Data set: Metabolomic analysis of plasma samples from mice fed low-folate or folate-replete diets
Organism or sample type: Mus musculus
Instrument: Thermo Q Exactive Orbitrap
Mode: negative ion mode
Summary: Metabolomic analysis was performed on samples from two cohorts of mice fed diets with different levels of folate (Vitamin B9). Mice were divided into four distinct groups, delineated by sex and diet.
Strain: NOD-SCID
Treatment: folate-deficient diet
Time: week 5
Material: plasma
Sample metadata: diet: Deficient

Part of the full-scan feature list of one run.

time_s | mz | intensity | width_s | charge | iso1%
305 | 340.034 | 3.3e4 | 27 | - | -
305 | 134.038 | 2.8e4 | 17 | - | -
306 | 425.121 | 2.7e5 | 13 | 1 | 20
306 | 163.040 | 1.7e5 | 15 | - | -
306 | 410.158 | 5.3e4 | 13 | - | -
306 | 264.001 | 5.0e4 | 15 | - | -
306 | 164.082 | 4.0e4 | 19 | - | -
306 | 214.092 | 3.3e4 | 21 | - | -
306 | 385.188 | 2.7e4 | 24 | - | -
307 | 245.078 | 2.2e5 | 17 | - | -
307 | 119.050 | 4.2e4 | 14 | - | -
307 | 203.033 | 4.2e4 | 15 | - | -
307 | 227.129 | 3.8e4 | 75 | - | -
309 | 135.045 | 1.8e5 | 17 | - | -
309 | 175.025 | 1.1e5 | 20 | - | -
309 | 83.025 | 3.4e4 | 43 | - | -
309 | 440.980 | 3.0e4 | 15 | - | -
309 | 392.140 | 2.8e4 | 14 | - | -
309 | 371.188 | 2.7e4 | 12 | - | -
310 | 363.002 | 7.9e4 | 17 | - | -
310 | 267.060 | 3.1e4 | 17 | - | -
310 | 210.114 | 2.9e4 | 181 | - | -
310 | 356.018 | 2.7e4 | 13 | - | -
311 | 84.009 | 4.0e4 | 35 | - | -
311 | 381.013 | 3.4e4 | 15 | - | -
311 | 174.041 | 3.1e4 | 13 | - | -
312 | 167.035 | 9.0e4 | 20 | - | -
312 | 159.030 | 3.8e4 | 23 | - | -
313 | 355.017 | 1.8e5 | 19 | - | -
313 | 209.828 | 3.1e4 | 45 | - | -
314 | 142.051 | 8.4e4 | 26 | - | -
314 | 312.073 | 2.8e4 | 12 | - | -
316 | 123.045 | 7.0e4 | 18 | - | -
316 | 326.125 | 4.2e4 | 32 | - | -
316 | 122.073 | 2.7e4 | 127 | - | -
317 | 269.067 | 8.7e4 | 19 | - | -
317 | 243.088 | 3.1e4 | 80 | - | -
317 | 135.067 | 2.8e4 | 12 | - | -
318 | 284.126 | 6.4e4 | 40 | - | -
318 | 94.984 | 3.2e4 | 24 | - | -
318 | 132.997 | 2.8e4 | 13 | - | -
318 | 309.120 | 2.7e4 | 23 | - | -
319 | 172.062 | 3.0e4 | 44 | - | -
320 | 208.935 | 4.6e4 | 25 | - | -
320 | 166.047 | 2.9e4 | 19 | - | -
320 | 619.052 | 2.7e4 | 12 | - | -
322 | 117.037 | 9.8e4 | 13 | - | -
322 | 103.999 | 6.5e4 | 155 | - | -
322 | 244.119 | 4.0e4 | 37 | - | -
323 | 253.120 | 8.3e4 | 22 | - | -
323 | 157.013 | 5.7e4 | 16 | - | -
323 | 232.930 | 3.6e4 | 21 | - | -
323 | 383.699 | 3.1e4 | 37 | - | -
324 | 220.977 | 1.0e5 | 16 | - | -
324 | 226.084 | 8.8e4 | 16 | - | -
324 | 358.881 | 6.5e4 | 146 | - | -
324 | 233.925 | 3.6e4 | 36 | - | -
324 | 94.978 | 3.1e4 | 172 | - | -
326 | 292.892 | 6.9e4 | 24 | - | -
326 | 215.129 | 3.8e4 | 42 | - | -
326 | 305.764 | 3.0e4 | 50 | - | -
328 | 263.023 | 6.9e4 | 17 | - | -
328 | 156.944 | 4.0e4 | 27 | - | -
328 | 474.844 | 3.8e4 | 25 | - | -
329 | 467.142 | 4.8e4 | 30 | - | -
329 | 205.072 | 4.6e4 | 26 | - | -
329 | 377.143 | 4.0e4 | 97 | - | -
330 | 173.958 | 1.1e5 | 39 | - | -
330 | 282.110 | 3.0e4 | 30 | - | -
331 | 827.076 | 5.7e4 | 46 | - | -
331 | 116.035 | 3.4e4 | 21 | - | -
331 | 392.032 | 3.0e4 | 162 | - | -
331 | 100.041 | 2.7e4 | 24 | - | -
332 | 160.062 | 2.9e5 | 20 | - | -
332 | 428.289 | 9.6e4 | 31 | - | -
332 | 265.148 | 9.4e4 | 170 | - | -
332 | 292.141 | 7.7e4 | 31 | - | -
332 | 242.177 | 3.2e4 | 24 | - | -
332 | 147.030 | 3.0e4 | 60 | - | -
332 | 380.863 | 3.0e4 | 22 | - | -
332 | 250.037 | 2.9e4 | 124 | - | -
334 | 174.955 | 8.5e4 | 32 | - | -
334 | 280.903 | 7.9e4 | 68 | - | -
334 | 162.960 | 5.7e4 | 33 | - | -
334 | 298.762 | 3.9e4 | 35 | - | -
334 | 221.082 | 3.5e4 | 152 | - | -
335 | 317.052 | 1.7e5 | 20 | 1 | 17
335 | 419.012 | 1.0e5 | 58 | - | -
335 | 191.020 | 8.1e4 | 56 | - | -
335 | 200.062 | 5.1e4 | 8 | - | -
335 | 343.064 | 5.1e4 | 30 | - | -
335 | 312.012 | 4.0e4 | 14 | - | -
336 | 136.863 | 1.7e5 | 64 | - | -
336 | 257.925 | 8.7e4 | 233 | - | -
336 | 396.866 | 7.6e4 | 30 | - | -
336 | 174.041 | 5.8e4 | 8 | - | -
336 | 325.185 | 5.6e4 | 88 | - | -
336 | 259.921 | 5.3e4 | 151 | - | -
336 | 888.572 | 4.8e4 | 57 | - | -
336 | 170.083 | 4.5e4 | 7 | - | -
